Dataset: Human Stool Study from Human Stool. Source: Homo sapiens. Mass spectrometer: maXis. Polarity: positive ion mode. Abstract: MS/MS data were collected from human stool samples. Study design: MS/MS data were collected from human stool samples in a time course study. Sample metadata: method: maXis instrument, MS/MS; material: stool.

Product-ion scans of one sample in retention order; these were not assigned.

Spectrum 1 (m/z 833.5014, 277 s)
>50%:
833.5030
15-50%:
830.4780
<15%:
829.4677,180.1053,305.1942,831.4840,133.0900,155.0777,263.1521,589.3190,321.1872,444.2559,177.1178,542.2943,445.2547,181.1110,363.1171,277.1256,508.1730,166.0938,461.1933,207.1534,124.0811,182.0981,360.1586,164.0717,480.2863,476.2708,141.0622,335.2128,353.1636,289.2554,327.1510,381.1680,443.2461,229.1656

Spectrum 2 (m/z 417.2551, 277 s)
>50%:
180.1075
15-50%:
188.0760,107.0540,130.0692,143.1244,200.1491,133.0920,159.0945,181.1064,144.0831,168.1069
<15%:
294.1213,146.0643,170.0661,157.1029,174.1290,206.0930,315.1593,234.1009,246.1495,162.0943,399.1149,213.1456,137.0688,172.0844,234.1546,400.2412,127.0943,138.0921,369.0738,221.1329,129.1071,227.1695,218.1171,285.1292,222.0888

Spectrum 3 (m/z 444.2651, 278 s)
>50%:
301.1638
15-50%:
152.0756,444.2657,168.1070,229.1406,302.1672,283.1546,317.1586
<15%:
180.1067,166.0911,154.0906,227.1213,319.1724,241.1415,134.0658,293.1918,150.0600,228.1324,426.2536,122.0992,442.2039,259.1540,141.0706,284.1417,126.0955,299.1460,150.0961,275.1784,155.0793,303.1642,122.0655,136.0817

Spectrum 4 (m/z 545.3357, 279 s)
>50%:
133.0889
15-50%:
177.1153,180.1075,111.0475,155.0760,305.1962,195.1281,137.0636,254.1057,199.0987,166.0933,168.1069,126.0970,245.1826,293.1928,239.1548,421.2256,182.0874,171.1152,234.1166,113.0606,243.1283,169.1022,543.3083
<15%:
251.1485,157.1354,151.1014,227.1808,302.1785,300.1514,109.0310,229.1317,226.1218,292.1262,163.0448,95.0564

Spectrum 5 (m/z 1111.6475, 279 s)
>50%:
1111.6469
<15%:
133.0892,177.1176,305.1964,587.2682,243.1300,1107.6758,239.1564,166.0904,287.1641,217.1143,293.1957,155.0745,376.2044,179.1226,178.1171,271.1007,159.0694,646.7490,1108.2739,137.0600,335.1908,585.2299,496.2842,373.1857,134.0935,870.6750,935.3920,327.1603,595.3501,1108.6549,116.0721,1109.5834,1090.6475,316.1891,766.2964

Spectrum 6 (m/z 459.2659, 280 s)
>50%:
180.1074,155.0879,133.0894,391.2040,437.2482,435.2373,99.0475,393.2215,347.1801
15-50%:
305.1694,166.0901,177.1153,261.1426,419.2339,156.0858,287.1550,199.1832,349.1966,185.1708,215.1016,168.0841,111.0472,144.0780,303.1516,217.1115,129.0575,120.0840,438.2505,332.1855,134.0941,137.0665,181.1086,394.2230,338.0598,165.0598,187.1165

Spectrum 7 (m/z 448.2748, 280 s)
>50%:
180.1077,177.1191,133.0893,99.0480
15-50%:
263.0936,144.0839,168.1117,136.0803,122.0675,287.1716,166.0920,264.0937,199.1046,382.1411,433.2395,129.0567,159.0763,309.1003,155.0706,439.2151,446.2360,188.0744,352.1563,120.0837,165.0184,281.1040,243.1286,151.0674,308.1278,418.2294,240.1279,283.1780,340.1714,149.0654,150.0917,305.0747

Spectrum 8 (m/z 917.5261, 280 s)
>50%:
917.5232
<15%:
305.1948,133.0899,182.0867,177.1124,227.1800,183.0935,579.2438,488.2662,286.1668,180.1107,461.2365,307.1967,102.0595,155.0768,254.0634,261.1323,157.0885,354.1839,303.1825,194.0784,622.2997,276.1038,288.1584,518.2742,467.2557,464.1629,576.3293,302.0877,397.1160,730.2985,159.0703,915.4362,293.6942,490.2873,571.3479

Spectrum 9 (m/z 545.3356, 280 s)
>50%:
180.1079,133.0903,404.2302,206.1221,177.1187
15-50%:
305.1913,164.0761,113.0628,166.0920,143.1217,256.1344,111.0484,252.1052,239.0806,187.0906,255.1135,366.1205,211.1165,529.3247,271.1178,163.0460,465.2455,182.0914,258.1206,137.0599,416.2529,229.1631,287.1561,319.1099,181.0937,195.1328,327.1624,109.0688,188.0771,283.1811,529.2426

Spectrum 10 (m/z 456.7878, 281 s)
>50%:
185.1700,331.1780,180.1059,155.0859,199.1826,99.0482
15-50%:
133.0899,231.1225,455.2765,213.1652,455.2428,126.0964,338.0561,111.0470,166.0988,437.2380,147.0443,181.1071,122.0670,201.1164,107.0486,237.1345,227.1819,167.0959,398.0766,454.2989,151.1087,100.0566,290.1462,230.1141,276.1300,160.0490,259.1528,273.0867,329.6711,144.0826

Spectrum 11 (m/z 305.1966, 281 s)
>50%:
180.1078
15-50%:
138.0957,124.0798,166.0908,245.1723,120.0845,108.0843
<15%:
181.1104,162.0961,121.0924,167.0983,211.0824,95.0891,246.1725,217.1765

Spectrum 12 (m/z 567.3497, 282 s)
>50%:
133.0898,180.1062,177.1178
15-50%:
155.0737,111.0476,199.1023,137.0628,287.1568,331.1831,166.0889,564.3074,109.0692,244.1358,99.0480,157.0878,113.0670,195.1273,120.0861,168.1065,151.1004
<15%:
100.0542,136.0817,201.1244,224.1148,178.1204,564.8163,239.1577,245.1490,349.1946,131.0740,437.2412,296.0986,134.0938,401.2424,249.1361,231.1332

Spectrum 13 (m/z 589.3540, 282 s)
>50%:
586.8273,586.3272,587.3270,133.0905
15-50%:
393.2211,587.8291,177.1158,349.1942,180.1069,155.0751,261.1416,305.1855,166.0923,233.0732,151.0971,173.0811,243.1278,263.1510,182.0879,564.8130,199.1828,217.1142,318.1874
<15%:
347.1451,111.0453,287.1590,565.3141,144.0877,458.2604,341.1703,317.1483,350.1983,437.2462,218.1133,187.1150,419.2453

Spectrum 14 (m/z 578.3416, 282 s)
>50%:
437.2476,133.0924,180.1073,393.2227,305.1669,261.1406
15-50%:
349.1948,177.1160,481.2811,217.1106,173.0816,199.1017,155.0750,181.1150,95.0540,521.2742,243.1309,195.1267,120.0852,221.1452,175.1018,576.3200,578.3395,547.2803,134.0940,137.0640,168.1040,348.1800,113.0617,307.1764,287.1541,371.1758,99.0465,165.0637,329.1690,525.3102

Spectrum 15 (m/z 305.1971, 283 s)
>50%:
180.1081
15-50%:
138.0957,108.0846,245.1719,166.0915,124.0798,120.0848
<15%:
121.0928,181.1106,162.0972,167.0973,246.1761

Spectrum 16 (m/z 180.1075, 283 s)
>50%:
136.0791
15-50%:
120.0857
<15%:
164.0713,180.1074,122.0671,106.0718,121.0924,108.0848,122.0919,91.0615,104.0552,118.0732,126.0529,122.1095,134.1047,136.9114,93.0695,138.0949,97.9714,124.0745,106.9441,119.0494,137.0876,159.1005,94.0732,109.0719

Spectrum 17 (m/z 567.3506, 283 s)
>50%:
133.0889,180.1078,177.1175
15-50%:
155.0756,137.0641,175.1000,111.0481,199.1058,243.1289,131.0761,283.1827,287.1605,164.0745,228.1339
<15%:
151.1005,134.0956,305.1937,229.1333,361.1792,200.1376,564.8046,195.1313,168.1107,246.0873,179.0723,239.1489,95.0510,113.0614,206.0903,298.1308,284.1225,176.1000,136.0782,331.1850,327.2034,294.1974

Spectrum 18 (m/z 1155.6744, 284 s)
>50%:
1155.6718
<15%:
133.0901,305.1974,375.2181,155.0759,419.2413,177.1183,327.2066,331.1870,205.1195,287.1571,131.0710,175.0973,300.1634,222.1466,141.0593,659.3315,639.1735,306.2018,307.1804,549.1959,630.3842,484.2250,290.1655,803.3350,244.1295,823.3574,288.1779,187.0785,269.1448,377.2210,180.1125,332.1903,283.1852,446.2623,513.1763

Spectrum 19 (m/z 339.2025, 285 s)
>50%:
164.0759
15-50%:
136.0803,182.0871
<15%:
165.0792,137.0828

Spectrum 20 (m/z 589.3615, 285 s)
>50%:
133.0903
15-50%:
177.1165,155.0750,111.0485,199.1033,180.1072,137.0654,287.1586,243.1317,331.1879
<15%:
113.0638,586.8225,131.0742,305.1911,99.0475,166.0966,195.1268,239.1578,175.1042,134.0934,151.0971,587.3256,173.0900,157.0900,153.0928,375.2146,393.2268,178.1210,349.1928,139.0794,437.2519,586.3310,283.1794,138.0717,201.1103,136.0833

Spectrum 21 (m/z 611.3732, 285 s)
>50%:
470.2821,345.1918,486.2769,343.1768,344.1830
15-50%:
471.2865,608.3414,609.3464,608.8416,346.1965,487.2794,133.0915,180.1085,591.3382
<15%:
166.0918,469.2679,177.1188,468.2662,437.2566,484.2652,305.1875,466.2492,609.8409,565.3273,467.2477,305.1689,472.2898,592.3375,393.2253,488.2842,111.0477,349.1916,126.0965,303.1788,155.0764,287.1562

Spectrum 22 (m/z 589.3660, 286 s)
>50%:
133.0907
15-50%:
155.0753,111.0478,180.1088,177.1177,113.0637,199.1033,157.0882
<15%:
586.8370,239.1603,195.1261,331.1853,175.1024,243.1311,137.0642,99.0486,287.1621,419.2377,135.0726,151.1015,305.1951,587.3103,168.1109,586.3184,125.0650,210.1190,219.1345,95.0524,131.0734,375.2222,437.2455,134.0934,327.2101,138.0963,263.1492,153.0597

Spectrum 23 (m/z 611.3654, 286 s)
>50%:
611.3614,345.1928,470.2819
15-50%:
486.2773,344.1850,343.1768,609.3482,471.2841,487.2790,608.8403
<15%:
608.3378,180.1073,346.1973,166.0920,591.3389,466.2475,133.0907,468.2634,469.2712,484.2677,177.1175,472.2885,592.3467,485.2659,565.3228,393.2234,609.8419,347.1983,349.1984,305.1972,287.1574,467.2511,305.1664,488.2829,303.1787,437.2433

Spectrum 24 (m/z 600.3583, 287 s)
>50%:
133.0897,437.2514,292.1069,180.1076
15-50%:
293.1099,305.1676,349.1930,393.2228,261.1409,481.2810,472.2622,598.3560,294.1066,345.1933,597.3441,177.1184,473.2675,155.0758,243.1300,470.2791,346.1929,111.0482,217.1074,525.3105
<15%:
166.0921,185.1349,199.1003,471.2873,503.2626,195.1297,547.2950,175.0997,287.1587,284.2130,459.2312,262.1377

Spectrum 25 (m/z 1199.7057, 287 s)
>50%:
1199.7065
<15%:
133.0888,331.1877,177.1193,175.0995,155.0751,199.1047,239.1541,178.1229,191.1018,131.0729,287.1542,419.2394,1178.7169,332.1800,463.2636,401.2354,1196.7571,180.1076,243.1293,205.1149,375.2095,403.1649,109.0327,507.2976,509.2970,293.2025,316.0960,1197.7616,309.2017,528.2289,569.3349,305.1897,455.2439,842.3630,1179.7150

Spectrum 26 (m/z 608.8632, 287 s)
>50%:
345.1925,470.2803,343.1772,344.1843,486.2779
15-50%:
180.1076,133.0897,591.3370,487.2852
<15%:
393.2234,469.2739,484.2635,471.2859,349.1930,466.2514,468.2636,346.1943,592.3369,525.3091,177.1163,437.2545,565.3143,261.1375,217.1081,305.1700,287.1621,467.2486,481.2769,166.0917,199.1039,299.1516,607.3255,438.2614,155.0752,243.1291,136.0804

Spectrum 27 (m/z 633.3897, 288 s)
>50%:
133.0903,630.3536
15-50%:
630.8557,177.1171,631.3601,287.1596,180.1069,155.0741,137.0638,111.0481,243.1301,199.1032,419.2421,331.1863,375.2146
<15%:
195.1299,166.0903,261.1370,113.0654,283.1808,131.0760,245.1272,217.1077,239.1572,631.8662,305.1934,463.2639,437.2475,608.3467,173.0886,95.0541,343.1770,631.2319,288.1601,262.1299,332.1924

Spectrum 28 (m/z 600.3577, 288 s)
>50%:
133.0900,437.2543,180.1082,292.1045,345.1933,393.2235
15-50%:
177.1167,481.2803,261.1408,293.1089,473.2632,349.1956,305.1707,155.0777,294.1055,597.3551,472.2650,525.3044,111.0478,217.1113,137.0636,166.0906,470.2855,438.2476,598.3436,287.1570,526.3058,598.2762,521.2740,565.3046,99.0517,175.0991,295.1180,482.2631,181.1094,136.0803

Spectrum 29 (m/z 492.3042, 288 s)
>50%:
133.0899
15-50%:
180.1063,99.0482,177.1187,155.0746,120.0852,175.1009,490.2743,111.0490,199.1868,221.1419,303.1810,132.0819,199.1059,122.0663,181.1066,200.1137,147.0439,137.0624,348.2047,173.0850,166.0906,375.1910,346.2281,168.1080,164.0767,111.0733,266.0954
<15%:
247.1266,298.1115,129.0595,178.1211,244.1023,369.1572,399.2335,125.0656

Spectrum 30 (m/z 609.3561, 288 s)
>50%:
470.2829,345.1931,486.2780
15-50%:
471.2854
<15%:
346.1979,133.0911,487.2813,180.1074,344.1837,155.0768,343.1781,177.1185,166.0917,609.3480
